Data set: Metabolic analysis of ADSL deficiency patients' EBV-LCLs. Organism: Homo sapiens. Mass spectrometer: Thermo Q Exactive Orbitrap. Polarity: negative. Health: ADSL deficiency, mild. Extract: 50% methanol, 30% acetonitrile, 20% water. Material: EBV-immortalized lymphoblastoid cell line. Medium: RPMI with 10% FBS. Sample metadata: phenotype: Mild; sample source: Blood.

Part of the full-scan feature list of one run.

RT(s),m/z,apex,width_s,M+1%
241,128.019,3.2e5,5,-
241,76.970,3.1e5,66,-
241,129.019,2.5e5,25,-
241,212.018,2.2e5,32,-
241,323.024,2.1e5,28,-
241,114.936,1.7e5,61,-
241,303.000,1.5e5,27,-
241,151.021,9.5e4,29,-
241,141.056,8.7e4,33,-
241,152.002,7.6e4,25,-
241,171.031,7.5e4,11,-
241,219.209,5.7e4,9,-
241,225.934,5.3e4,20,-
242,102.056,5.3e5,8,-
242,257.078,4.9e5,23,-
242,218.086,1.7e5,29,-
242,379.978,1.5e5,25,-
242,127.996,1.1e5,20,-
242,303.998,1.1e5,23,-
242,128.061,8.9e4,10,-
242,317.079,8.1e4,28,-
242,125.061,6.9e4,27,-
243,128.039,5.4e5,28,-
243,155.010,2.5e5,29,-
243,227.961,1.7e5,27,-
243,128.024,1.5e5,14,-
243,339.124,1.4e5,16,-
243,128.076,1.2e5,22,-
243,333.131,5.8e4,4,-
243,331.115,4.8e4,10,-
244,73.030,4.9e5,19,-
244,141.019,5.3e4,5,-
244,163.040,5.1e4,20,-
246,255.982,3.9e5,37,-
246,295.974,1.8e5,39,-
246,252.169,6.0e4,11,-
247,128.054,1.1e5,10,-
247,129.041,1.1e5,8,-
247,226.083,1.1e5,17,-
247,82.030,9.3e4,20,-
